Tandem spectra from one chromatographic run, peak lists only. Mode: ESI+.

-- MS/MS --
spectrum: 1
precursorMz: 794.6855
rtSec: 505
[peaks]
252.2685 : 22
264.2686 : 189
282.2794 : 24
368.3883 : 13
444.3311 : 8
602.6226 : 22
614.6216 : 146
616.6381 : 45
632.6320 : 80
792.1357 : 17
794.6806 : 999

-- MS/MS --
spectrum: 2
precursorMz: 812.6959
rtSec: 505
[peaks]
252.2678 : 60
264.2674 : 212
282.2781 : 80
368.3875 : 47
602.6195 : 98
614.6171 : 370
616.6342 : 110
632.6267 : 769
650.6389 : 160
794.6770 : 999
796.2869 : 40
796.5279 : 73
796.9566 : 40
812.6875 : 177

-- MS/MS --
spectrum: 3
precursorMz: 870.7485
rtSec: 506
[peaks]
59.0634 : 70
184.0733 : 45
264.2683 : 61
614.6206 : 63
632.6315 : 247
650.6406 : 40
794.6825 : 550
812.6942 : 162
867.9528 : 24
870.7402 : 999

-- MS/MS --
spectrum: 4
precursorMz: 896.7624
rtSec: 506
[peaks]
59.0630 : 17
184.0735 : 40
185.0766 : 8
264.2697 : 18
478.3936 : 7
632.6318 : 12
640.6311 : 19
658.6487 : 66
711.6211 : 21
794.6890 : 9
820.6987 : 154
836.6690 : 36
838.7059 : 42
896.7555 : 999

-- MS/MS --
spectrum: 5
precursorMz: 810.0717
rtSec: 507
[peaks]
184.0729 : 321
390.2773 : 188
392.2919 : 415
418.3322 : 144
419.3472 : 999
421.3669 : 638
423.3733 : 170
627.5256 : 197
630.6158 : 353
669.5960 : 128
669.6273 : 397
750.5672 : 226
751.5290 : 202
792.6646 : 571

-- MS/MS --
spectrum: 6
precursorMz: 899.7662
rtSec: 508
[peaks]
184.0724 : 68
264.2689 : 117
614.6263 : 93
616.6444 : 26
632.6334 : 361
650.6516 : 63
714.6498 : 29
794.6855 : 999
812.6958 : 507
839.6871 : 113
841.7139 : 331
882.7256 : 21
899.7574 : 672

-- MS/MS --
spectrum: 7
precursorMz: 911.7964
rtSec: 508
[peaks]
264.2683 : 97
492.3721 : 80
493.3742 : 97
614.6241 : 98
632.6318 : 387
650.6434 : 59
794.6826 : 999
812.6929 : 485
851.6540 : 66
911.7947 : 506

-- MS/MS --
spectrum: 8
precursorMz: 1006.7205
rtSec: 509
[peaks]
116.9662 : 17
195.0350 : 264
264.2645 : 30
391.2838 : 8
410.2526 : 19
580.5270 : 13
614.6293 : 33
632.6313 : 133
650.6337 : 22
794.6822 : 400
812.5857 : 13
812.6252 : 16
812.6947 : 174
1006.7193 : 999

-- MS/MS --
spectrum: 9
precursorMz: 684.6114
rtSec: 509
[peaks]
70.0703 : 9
88.0768 : 330
339.2891 : 92
341.0139 : 12
341.3051 : 70
383.3041 : 13
429.0926 : 15
605.5554 : 110
648.6257 : 23
666.6334 : 20
666.6595 : 7
684.6132 : 999

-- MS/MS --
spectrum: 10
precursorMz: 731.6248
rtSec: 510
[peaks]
59.0629 : 113
184.0737 : 425
295.3244 : 78
308.3009 : 65
339.2896 : 999
340.2946 : 977
341.2979 : 69
392.2931 : 499
393.2954 : 611
462.2989 : 67
463.2945 : 66
589.5534 : 76
590.5565 : 458
590.5966 : 54

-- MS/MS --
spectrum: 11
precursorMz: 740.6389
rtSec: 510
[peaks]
239.2372 : 32
439.3359 : 60
439.3552 : 15
453.3623 : 24
467.3712 : 659
495.4059 : 16
551.5008 : 341
563.5308 : 35
599.5181 : 16
625.5132 : 30
680.5326 : 34
705.6390 : 39
740.6351 : 999

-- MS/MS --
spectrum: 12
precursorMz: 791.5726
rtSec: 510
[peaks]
116.9684 : 54
184.0739 : 84
195.0362 : 999
594.5879 : 37
606.5521 : 105
612.5966 : 26

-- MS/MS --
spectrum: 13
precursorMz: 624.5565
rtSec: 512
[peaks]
264.2691 : 144
265.2699 : 306
266.2798 : 112
339.2891 : 999
340.2926 : 613
341.2953 : 517
342.3127 : 80
588.6024 : 120
589.5562 : 745
604.6497 : 47
605.6096 : 49
606.5560 : 309
606.6087 : 846
607.5639 : 530

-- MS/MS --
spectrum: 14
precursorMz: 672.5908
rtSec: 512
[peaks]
175.1131 : 13
185.1334 : 14
223.1543 : 20
227.1793 : 13
293.2275 : 46
311.2366 : 112
385.2725 : 82
387.2924 : 222
389.3052 : 148
579.5349 : 27
637.5370 : 39
637.5695 : 64
655.5641 : 255
672.5991 : 999

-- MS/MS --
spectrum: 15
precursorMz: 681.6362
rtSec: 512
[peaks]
59.0633 : 351
381.2995 : 391
382.3037 : 442
383.3137 : 160
384.3214 : 211
407.3167 : 201
408.3213 : 331
409.3311 : 305
410.3349 : 504
548.4824 : 62
575.5026 : 105
576.5054 : 999
604.5368 : 82
664.4599 : 59

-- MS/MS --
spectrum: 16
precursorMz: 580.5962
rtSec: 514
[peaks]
71.0885 : 16
95.0868 : 15
239.2386 : 23
240.2672 : 24
268.3002 : 443
286.3102 : 50
312.3275 : 143
562.5909 : 481
580.5979 : 999

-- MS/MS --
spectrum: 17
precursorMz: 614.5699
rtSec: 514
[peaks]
313.2742 : 143
341.3056 : 149
579.5314 : 999
597.5422 : 31
614.5696 : 70

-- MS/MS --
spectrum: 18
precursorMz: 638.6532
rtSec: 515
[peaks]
59.0635 : 190
195.0365 : 11
283.2513 : 8
283.2634 : 8
311.2827 : 23
337.2755 : 69
339.2911 : 91
341.3075 : 84
354.3439 : 12
580.6068 : 38
603.5246 : 106
603.5437 : 55
621.5595 : 52
638.6529 : 999

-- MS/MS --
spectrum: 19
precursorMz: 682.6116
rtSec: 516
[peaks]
59.0632 : 322
382.3047 : 83
383.3130 : 250
384.3182 : 407
385.3194 : 229
407.3163 : 226
408.3199 : 492
409.3220 : 433
410.3368 : 82
411.3452 : 86
575.5075 : 42
576.5024 : 216
577.5073 : 999
665.5513 : 42

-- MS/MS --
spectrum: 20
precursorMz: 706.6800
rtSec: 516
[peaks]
59.0634 : 83
184.0737 : 80
245.2241 : 27
263.2408 : 47
265.2537 : 37
407.3136 : 997
409.3314 : 982
435.3441 : 428
573.4859 : 456
601.5161 : 999
607.6176 : 115
630.6182 : 33
689.5693 : 209
706.6758 : 662

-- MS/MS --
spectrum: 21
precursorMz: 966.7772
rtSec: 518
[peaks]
280.2623 : 68
282.2794 : 520
308.2952 : 278
561.5251 : 132
587.5405 : 276
589.5517 : 62
700.5297 : 69
726.5505 : 34
772.6160 : 214
906.5893 : 49
906.6362 : 48
907.6177 : 42
908.6947 : 47
966.7889 : 999

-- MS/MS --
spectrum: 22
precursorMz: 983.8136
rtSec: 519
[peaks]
184.0733 : 48
280.2640 : 82
282.2787 : 482
308.2958 : 243
561.5255 : 132
587.5391 : 280
589.5601 : 56
700.5273 : 94
726.5353 : 40
788.6047 : 31
789.6201 : 378
815.7147 : 25
966.7843 : 999
983.8107 : 154

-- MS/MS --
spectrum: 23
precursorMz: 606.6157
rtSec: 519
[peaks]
266.2844 : 280
284.2954 : 42
340.3580 : 103
412.4286 : 19
588.6051 : 304
604.6731 : 13
606.6149 : 999

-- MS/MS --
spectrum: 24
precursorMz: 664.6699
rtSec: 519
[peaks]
59.0630 : 172
264.2702 : 46
266.2862 : 18
282.2792 : 13
340.3592 : 23
341.3005 : 22
377.2637 : 25
549.5005 : 13
552.3307 : 20
629.5270 : 42
629.5623 : 17
646.6154 : 20
646.6506 : 191
664.6689 : 999

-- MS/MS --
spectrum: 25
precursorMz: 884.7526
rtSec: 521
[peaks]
184.0738 : 49
195.0365 : 29
339.2886 : 110
423.3831 : 149
646.6500 : 50
687.6276 : 313
705.6392 : 103
808.7010 : 78
824.5820 : 33
825.5686 : 36
826.6806 : 48
866.7277 : 36
870.6935 : 61
884.7491 : 999

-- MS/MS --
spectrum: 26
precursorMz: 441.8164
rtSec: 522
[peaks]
86.0980 : 27
125.0019 : 31
163.0160 : 35
293.1872 : 25
321.2095 : 999
339.2236 : 87
379.2853 : 156
397.3069 : 34
441.8189 : 314

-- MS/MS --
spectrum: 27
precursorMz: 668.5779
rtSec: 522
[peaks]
282.2766 : 42
369.2963 : 263
383.3136 : 92
395.3151 : 509
397.3319 : 216
409.3261 : 71
423.3483 : 165
549.4879 : 415
563.4952 : 210
577.5170 : 173
633.5581 : 53
633.5884 : 60
650.6409 : 215
668.5798 : 999

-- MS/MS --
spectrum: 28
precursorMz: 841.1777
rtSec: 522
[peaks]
184.0735 : 450
654.6159 : 72
660.6571 : 35
678.6761 : 44
683.6018 : 40
778.6065 : 212
807.5869 : 96
815.6954 : 587
818.6625 : 32
835.6653 : 36
836.6665 : 46
837.6799 : 999
838.6827 : 37
841.1689 : 185

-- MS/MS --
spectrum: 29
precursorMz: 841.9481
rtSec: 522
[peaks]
184.0734 : 999
654.6165 : 31
661.6674 : 54
679.6775 : 77
778.6075 : 63
779.6045 : 50
808.5864 : 29
815.6964 : 135
816.6982 : 162
817.7103 : 96
823.6992 : 54
837.6697 : 227
838.6799 : 316
839.6887 : 116

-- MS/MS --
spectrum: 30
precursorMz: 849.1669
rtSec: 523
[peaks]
184.0731 : 131
185.0757 : 35
186.0759 : 41
504.3487 : 52
562.4182 : 54
632.6418 : 20
655.6121 : 21
663.6154 : 19
678.9989 : 45
830.6688 : 50
844.6795 : 65
845.6812 : 93
846.6994 : 19
849.1622 : 999

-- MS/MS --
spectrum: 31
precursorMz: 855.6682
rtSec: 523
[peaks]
184.0731 : 168
661.6129 : 25
683.5876 : 79
714.6444 : 168
807.5831 : 137
844.6753 : 999
845.6856 : 69
855.6716 : 423

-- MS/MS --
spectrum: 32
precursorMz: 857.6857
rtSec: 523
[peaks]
184.0737 : 130
185.0759 : 18
264.2676 : 23
265.2706 : 14
647.6558 : 17
658.6453 : 17
659.6491 : 103
676.6594 : 19
677.6595 : 118
695.6707 : 15
839.7141 : 374
845.6770 : 17
846.6836 : 23
857.6807 : 999

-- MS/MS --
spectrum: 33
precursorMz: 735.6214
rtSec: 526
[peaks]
59.0628 : 148
184.0734 : 263
185.0777 : 39
264.2715 : 24
282.2757 : 30
339.2878 : 24
610.2598 : 16
618.6155 : 68
618.6455 : 20
636.6351 : 29
718.5311 : 10
718.5563 : 11
718.6099 : 15
735.6188 : 999

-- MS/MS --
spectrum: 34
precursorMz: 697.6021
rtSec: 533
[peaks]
59.0623 : 305
73.0400 : 10
410.3383 : 147
599.5050 : 118
662.6188 : 62
697.5991 : 999

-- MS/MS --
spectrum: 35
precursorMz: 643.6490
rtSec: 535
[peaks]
267.2683 : 40
268.2718 : 34
341.3038 : 409
342.3076 : 426
606.6213 : 54
607.5645 : 107
608.5641 : 999
609.6040 : 73
609.6309 : 33
609.9732 : 67
610.1830 : 113
610.3746 : 105
610.5596 : 75
626.5770 : 64

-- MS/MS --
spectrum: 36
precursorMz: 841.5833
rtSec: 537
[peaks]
184.0735 : 365
217.0176 : 608
264.2709 : 43
265.2704 : 24
643.6589 : 42
647.5564 : 999
660.6628 : 22
661.6642 : 121
823.7198 : 359
841.5790 : 666

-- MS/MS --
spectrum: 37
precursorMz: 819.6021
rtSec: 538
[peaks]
116.9680 : 45
184.0730 : 118
185.0764 : 20
195.0358 : 999
761.5877 : 35

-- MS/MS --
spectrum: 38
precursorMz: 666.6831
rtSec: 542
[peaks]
59.0631 : 122
89.0607 : 21
311.2921 : 11
341.3057 : 126
551.5073 : 45
607.5605 : 244
608.6295 : 31
631.5474 : 69
648.6412 : 27
649.6193 : 27
649.6570 : 16
657.9099 : 44
664.5312 : 11
666.6788 : 999

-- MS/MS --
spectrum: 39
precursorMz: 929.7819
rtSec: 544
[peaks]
59.0628 : 23
184.0734 : 94
689.6451 : 76
826.5704 : 35
830.6607 : 75
869.6099 : 194
870.6888 : 64
871.6950 : 999
929.7756 : 762

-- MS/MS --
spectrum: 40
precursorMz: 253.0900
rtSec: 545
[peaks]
59.0629 : 445
88.9378 : 29
114.9517 : 28
116.9682 : 760
134.9777 : 63
152.9895 : 31
195.0359 : 999
253.0896 : 102

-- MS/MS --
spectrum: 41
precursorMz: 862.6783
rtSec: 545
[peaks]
184.0737 : 573
549.4794 : 227
563.4599 : 176
571.4768 : 136
575.4997 : 387
589.4789 : 265
591.4955 : 166
603.5298 : 175
821.6028 : 151
827.7103 : 709
844.6806 : 999
845.7134 : 140
853.6519 : 197
858.6917 : 958

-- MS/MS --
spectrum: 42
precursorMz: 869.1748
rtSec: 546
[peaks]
184.0738 : 945
683.5914 : 194
685.5988 : 245
697.6116 : 177
709.6191 : 240
821.5923 : 152
844.6755 : 999
845.6869 : 633
858.6929 : 229
860.6929 : 174
866.6586 : 978
866.6970 : 210
867.6584 : 729
869.1753 : 676

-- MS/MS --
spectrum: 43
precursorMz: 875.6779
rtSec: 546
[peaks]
184.0732 : 286
185.0758 : 66
186.0767 : 30
195.0344 : 39
689.6406 : 91
690.6412 : 999
709.6122 : 32
817.6504 : 121
817.7057 : 50
821.5995 : 35
833.5988 : 38
844.6705 : 34
858.6940 : 363
870.6910 : 312

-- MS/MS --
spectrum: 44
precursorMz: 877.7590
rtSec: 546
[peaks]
184.0727 : 648
504.3372 : 412
604.5351 : 471
690.6401 : 405
692.6517 : 605
819.6649 : 999
842.7156 : 783
858.6930 : 458
859.6904 : 565
860.7010 : 612
872.7076 : 684
873.7107 : 824
874.6216 : 747
874.7079 : 448

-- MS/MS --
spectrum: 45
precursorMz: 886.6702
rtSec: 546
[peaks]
184.0727 : 147
185.0749 : 34
253.0871 : 80
339.2898 : 381
425.3968 : 517
573.4901 : 31
587.4715 : 31
589.4832 : 104
615.4955 : 50
689.6397 : 999
707.6494 : 287
833.6049 : 25
869.7156 : 63
880.6729 : 165

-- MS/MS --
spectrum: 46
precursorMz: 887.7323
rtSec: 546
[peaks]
184.0728 : 52
253.0906 : 31
339.2887 : 148
340.2916 : 80
425.3990 : 108
426.4006 : 132
590.4796 : 37
689.6416 : 76
690.6434 : 548
708.6520 : 124
835.6062 : 31
880.6702 : 181
881.6772 : 68
887.7263 : 999

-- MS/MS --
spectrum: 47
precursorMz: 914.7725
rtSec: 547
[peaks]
575.4949 : 21
597.4846 : 119
599.5062 : 160
601.5243 : 80
615.4980 : 36
767.6182 : 23
856.6939 : 223
858.6814 : 27
861.7238 : 43
879.7404 : 999
880.6791 : 26
897.7488 : 39
906.6734 : 21
914.7723 : 670

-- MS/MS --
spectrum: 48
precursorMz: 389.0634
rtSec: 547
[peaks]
116.9688 : 272
134.9779 : 41
195.0362 : 999
371.0534 : 190
389.0649 : 67

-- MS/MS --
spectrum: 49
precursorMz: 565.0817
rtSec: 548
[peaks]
116.9685 : 29
195.0357 : 237
268.9512 : 32
310.9923 : 51
329.0074 : 124
353.0390 : 52
371.0534 : 999
534.8127 : 22
565.0838 : 87

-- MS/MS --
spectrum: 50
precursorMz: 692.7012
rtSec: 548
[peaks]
59.0629 : 137
184.0760 : 17
339.2874 : 14
393.2296 : 15
577.5195 : 423
634.6300 : 15
675.4825 : 15
675.6378 : 18
690.4822 : 21
692.6989 : 999

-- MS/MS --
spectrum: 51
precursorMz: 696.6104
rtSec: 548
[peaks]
265.2615 : 10
339.2896 : 10
395.3114 : 18
397.3306 : 316
409.3348 : 40
423.3452 : 451
577.5157 : 511
581.5503 : 10
591.5273 : 36
660.6480 : 10
661.6186 : 16
678.6685 : 15
678.6904 : 14
696.6081 : 999

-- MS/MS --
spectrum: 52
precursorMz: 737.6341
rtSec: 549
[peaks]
59.0619 : 309
179.0004 : 149
180.0033 : 83
184.0716 : 149
431.2871 : 158
432.2842 : 250
432.2991 : 85
435.3258 : 55
603.5148 : 86
684.5723 : 368
701.5938 : 70
702.5761 : 999
720.5657 : 102
720.5909 : 165

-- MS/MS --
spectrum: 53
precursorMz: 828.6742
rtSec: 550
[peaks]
184.0726 : 166
264.2679 : 17
630.6183 : 49
648.6227 : 47
648.6885 : 17
666.6422 : 14
687.6284 : 118
713.6365 : 14
760.5829 : 15
768.5190 : 27
784.5834 : 29
793.6808 : 16
810.6830 : 113
828.6790 : 999

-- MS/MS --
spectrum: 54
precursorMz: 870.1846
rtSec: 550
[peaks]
184.0742 : 999
683.5933 : 59
711.6282 : 55
807.5864 : 87
808.5916 : 62
835.6143 : 58
836.5989 : 46
844.6804 : 470
845.6592 : 95
845.6868 : 253
866.6579 : 658
867.6672 : 536
868.6723 : 64
870.1827 : 270

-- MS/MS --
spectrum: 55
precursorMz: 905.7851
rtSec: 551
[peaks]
59.0626 : 22
184.0734 : 97
504.3405 : 32
846.6882 : 78
847.6940 : 999

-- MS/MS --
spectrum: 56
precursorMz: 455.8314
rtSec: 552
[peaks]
86.0981 : 22
163.0153 : 25
321.2098 : 999
339.2212 : 79
407.3171 : 156
455.8342 : 270

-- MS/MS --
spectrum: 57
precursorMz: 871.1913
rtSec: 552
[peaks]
125.0010 : 34
184.0734 : 999
185.0733 : 39
686.6073 : 29
835.6132 : 35
836.6151 : 32
844.6532 : 22
845.6791 : 33
846.6920 : 131
847.6932 : 147
866.6614 : 24
867.6600 : 65
868.6721 : 184
869.6797 : 184

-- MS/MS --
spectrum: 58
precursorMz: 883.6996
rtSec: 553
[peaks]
184.0734 : 115
689.6457 : 22
711.6230 : 77
835.6147 : 126
872.7064 : 999
873.7093 : 58
883.6979 : 131

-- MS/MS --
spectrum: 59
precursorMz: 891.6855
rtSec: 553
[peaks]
504.3445 : 79
574.4908 : 55
575.4999 : 29
576.5061 : 50
590.4531 : 78
600.5060 : 28
601.5132 : 31
602.5186 : 65
689.6399 : 40
707.4984 : 38
856.7451 : 200
872.7060 : 52
874.7485 : 34
891.6826 : 999

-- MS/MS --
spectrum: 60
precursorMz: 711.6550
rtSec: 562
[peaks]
59.0623 : 256
409.3320 : 411
410.3328 : 781
411.3450 : 479
412.3471 : 653
437.3642 : 216
438.3642 : 429
465.3928 : 65
466.3964 : 78
524.4694 : 103
552.5066 : 70
578.5212 : 487
605.5502 : 141
606.5518 : 999

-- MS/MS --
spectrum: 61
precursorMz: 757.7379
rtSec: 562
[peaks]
83.0872 : 22
100.1124 : 260
184.0735 : 44
337.2405 : 26
338.2523 : 23
574.4907 : 28
577.5682 : 21
603.5420 : 15
675.5876 : 101
697.5953 : 81
698.4466 : 25
698.4855 : 25
739.6311 : 76
757.7388 : 999

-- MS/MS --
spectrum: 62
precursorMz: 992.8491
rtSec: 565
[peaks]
264.2680 : 84
427.3062 : 29
530.5287 : 59
548.5370 : 171
566.5511 : 27
894.6910 : 24
974.8340 : 999
992.8462 : 439

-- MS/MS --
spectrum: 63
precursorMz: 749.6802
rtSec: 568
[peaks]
184.0745 : 108
337.2723 : 72
338.2762 : 52
339.2884 : 114
340.2906 : 96
449.3954 : 152
450.3997 : 182
451.4051 : 47
452.4184 : 112
634.5807 : 58
650.6929 : 45
714.6481 : 999
732.6503 : 212
749.6813 : 752

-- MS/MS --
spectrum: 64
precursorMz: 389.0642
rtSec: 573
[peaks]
116.9682 : 285
134.9787 : 37
195.0366 : 999
371.0552 : 175
389.0648 : 55

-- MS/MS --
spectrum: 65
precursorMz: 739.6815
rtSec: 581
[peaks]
59.0623 : 182
339.2906 : 656
425.4027 : 981
465.3965 : 619
466.3942 : 999
494.4343 : 288
524.4745 : 385
549.4777 : 179
550.5028 : 328
551.4949 : 603
552.5055 : 970
578.5282 : 216
606.5596 : 199
689.6420 : 971

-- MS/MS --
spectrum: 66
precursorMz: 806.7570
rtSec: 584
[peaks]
59.0628 : 638
100.1124 : 999
184.0722 : 337
505.4308 : 211
508.4278 : 186
508.4504 : 180
509.4395 : 278
520.4536 : 183
534.4583 : 225
535.4661 : 452
603.5285 : 274
691.6511 : 666
746.6032 : 204
795.6410 : 484

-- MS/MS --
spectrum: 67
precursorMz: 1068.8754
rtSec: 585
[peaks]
184.0744 : 16
195.0354 : 6
622.6081 : 8
623.6090 : 7
872.7033 : 9
873.7130 : 60
874.7164 : 285
894.7021 : 7
1033.8801 : 27
1050.9076 : 53
1051.8936 : 19
1068.8770 : 999

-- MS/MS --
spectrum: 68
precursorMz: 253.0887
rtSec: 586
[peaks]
59.0631 : 461
88.9370 : 29
114.9525 : 27
116.9684 : 775
134.9792 : 58
152.9887 : 22
195.0367 : 999
253.0905 : 95

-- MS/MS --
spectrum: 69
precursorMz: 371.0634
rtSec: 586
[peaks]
59.0627 : 56
116.9672 : 484
118.9857 : 37
134.9791 : 53
161.0273 : 24
182.8384 : 31
184.8572 : 56
195.0354 : 999
268.2682 : 24
268.9475 : 122
310.9968 : 93
329.0099 : 243
353.0490 : 50

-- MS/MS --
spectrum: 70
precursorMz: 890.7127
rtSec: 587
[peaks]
339.2894 : 67
545.4493 : 158
573.4886 : 112
575.5016 : 511
577.5167 : 999
589.4814 : 65
591.4957 : 354
599.4971 : 115
603.5338 : 412
617.5129 : 577
623.5007 : 134
872.7119 : 141
873.7426 : 365
886.7128 : 99

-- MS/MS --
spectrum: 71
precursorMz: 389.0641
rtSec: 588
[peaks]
116.9684 : 277
134.9784 : 41
152.9884 : 21
195.0361 : 999
371.0546 : 175
389.0643 : 54

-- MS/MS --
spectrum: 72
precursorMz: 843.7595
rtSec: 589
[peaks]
545.4561 : 601
546.4587 : 999
547.4716 : 463
548.4745 : 819
571.4710 : 454
572.4747 : 949
573.4866 : 205
574.4901 : 421
597.4864 : 231
598.4905 : 521
599.5020 : 205
600.5056 : 555
602.5212 : 216
826.6975 : 935

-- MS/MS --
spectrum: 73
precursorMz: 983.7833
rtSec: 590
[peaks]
59.0606 : 22
184.0783 : 67
195.0392 : 75
788.6130 : 103
788.6451 : 12
789.6179 : 546
821.6827 : 37
851.6969 : 13
898.7206 : 19
923.6597 : 186
923.6987 : 84
924.6487 : 43
925.7623 : 33
983.7864 : 999

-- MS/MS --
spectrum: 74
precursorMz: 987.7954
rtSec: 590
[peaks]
59.0615 : 25
111.0990 : 13
195.0396 : 19
237.0821 : 16
590.4553 : 9
643.4412 : 12
830.6794 : 14
872.6989 : 7
887.7433 : 7
888.7107 : 18
888.7380 : 7
900.7435 : 208
927.6385 : 48
987.7925 : 999

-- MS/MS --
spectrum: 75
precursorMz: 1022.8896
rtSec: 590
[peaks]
195.0366 : 23
264.2689 : 82
576.5723 : 38
578.5845 : 28
586.5915 : 48
596.6000 : 64
604.6038 : 122
622.6160 : 30
1004.8815 : 999
1022.8884 : 642

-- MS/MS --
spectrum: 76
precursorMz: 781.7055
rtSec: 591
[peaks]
59.0625 : 68
467.4109 : 122
493.4190 : 59
493.4384 : 75
495.4348 : 74
507.4387 : 42
521.4584 : 100
547.4690 : 29
549.4834 : 56
551.4864 : 33
577.5105 : 157
580.5172 : 36
746.6151 : 87
781.6941 : 999

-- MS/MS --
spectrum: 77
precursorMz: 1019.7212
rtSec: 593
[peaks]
116.9676 : 60
195.0355 : 999
825.6815 : 140
1019.7144 : 966

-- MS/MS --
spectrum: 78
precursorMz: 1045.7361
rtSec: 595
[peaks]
116.9677 : 54
195.0366 : 999
851.6915 : 73
1028.7664 : 22
1045.7268 : 437

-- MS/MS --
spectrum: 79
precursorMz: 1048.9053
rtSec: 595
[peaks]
264.2688 : 70
586.5908 : 59
604.6019 : 116
612.6052 : 22
630.6175 : 52
1030.8962 : 999
1048.9082 : 322

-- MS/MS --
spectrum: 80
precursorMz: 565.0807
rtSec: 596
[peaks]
116.9684 : 36
195.0363 : 272
268.9498 : 35
310.9968 : 43
329.0070 : 115
353.0472 : 36
371.0547 : 999
565.0855 : 74

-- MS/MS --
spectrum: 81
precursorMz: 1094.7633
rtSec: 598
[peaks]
184.0735 : 55
649.6306 : 25
650.6348 : 24
900.7374 : 999
1076.9290 : 157
1077.9315 : 25
1094.7623 : 282

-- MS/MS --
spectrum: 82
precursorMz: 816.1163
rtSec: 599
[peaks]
124.9993 : 33
184.0732 : 999
185.0779 : 64
516.5318 : 22
543.4305 : 26
549.4701 : 28
549.5061 : 30
604.0259 : 29
604.0504 : 27
622.0190 : 25
798.0543 : 24
798.0853 : 22

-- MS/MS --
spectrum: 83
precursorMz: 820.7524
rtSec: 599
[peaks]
520.4432 : 431
521.4498 : 643
522.4585 : 722
523.4620 : 721
546.4589 : 413
547.4644 : 681
548.4736 : 858
549.4779 : 999
574.4894 : 548
575.4936 : 842
576.5053 : 439
577.5078 : 576
603.5238 : 359
803.7014 : 338

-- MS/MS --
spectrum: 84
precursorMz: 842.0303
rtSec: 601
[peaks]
184.0745 : 999
339.2842 : 41
411.0511 : 67
521.4579 : 76
545.4477 : 78
569.4574 : 106
571.4739 : 80
575.4896 : 311
575.5184 : 173
603.5344 : 82
629.9849 : 84
717.6824 : 119
825.6953 : 287
842.0240 : 156

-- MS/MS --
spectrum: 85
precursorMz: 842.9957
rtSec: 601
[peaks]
184.0740 : 295
233.1907 : 60
313.2775 : 50
521.4601 : 114
545.4575 : 250
569.4552 : 269
571.4670 : 166
573.4849 : 99
575.5013 : 999
577.5193 : 195
597.4890 : 50
601.5157 : 119
603.5291 : 90
825.6963 : 156

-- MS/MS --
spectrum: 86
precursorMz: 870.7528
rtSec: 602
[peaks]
261.2218 : 73
263.2372 : 119
311.2585 : 67
337.2738 : 87
571.4697 : 357
573.4838 : 999
575.4979 : 289
597.4868 : 149
599.4990 : 818
601.5121 : 197
835.7152 : 162
853.7217 : 818
867.9627 : 76
870.7471 : 502

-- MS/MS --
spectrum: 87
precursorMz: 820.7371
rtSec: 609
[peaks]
237.2210 : 66
239.2362 : 42
263.2367 : 50
521.4511 : 731
523.4670 : 545
547.4662 : 892
549.4814 : 999
551.0199 : 47
575.4969 : 925
577.5137 : 276
603.5302 : 332
803.7079 : 165
818.1053 : 61
820.7295 : 423

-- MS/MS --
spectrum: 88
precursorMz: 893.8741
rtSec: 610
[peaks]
88.0767 : 530
89.0822 : 167
90.0806 : 150
324.0985 : 156
576.3826 : 147
576.4948 : 196
577.5009 : 172
577.5239 : 172
825.6709 : 176
828.6295 : 147
828.6612 : 201
858.7113 : 299
876.7109 : 999
876.7765 : 581

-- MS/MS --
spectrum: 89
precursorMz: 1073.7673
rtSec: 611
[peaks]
116.9690 : 53
195.0357 : 999
879.7229 : 51
1073.7727 : 849

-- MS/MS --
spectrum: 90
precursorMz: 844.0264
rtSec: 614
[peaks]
125.0032 : 35
184.0735 : 999
185.0769 : 34
546.4706 : 73
571.4644 : 60
573.4825 : 116
577.5092 : 128
599.4852 : 31
659.5887 : 32

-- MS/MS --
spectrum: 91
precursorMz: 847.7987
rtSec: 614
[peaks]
547.4709 : 397
548.4738 : 591
549.4852 : 630
550.4879 : 808
552.5070 : 95
573.4853 : 666
574.4880 : 958
575.5000 : 716
576.5029 : 999
578.5203 : 122
601.5180 : 232
602.5211 : 502
604.5367 : 87
830.7294 : 372

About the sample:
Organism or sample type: Mus musculus
Sample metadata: strain: BL6 (C57BL/6J); time: 36 weeks of age; genotype: wild type; method: QTOF positive mode; treatment: high-fat diet (54% kcal lard); material: sciatic nerve
Dataset: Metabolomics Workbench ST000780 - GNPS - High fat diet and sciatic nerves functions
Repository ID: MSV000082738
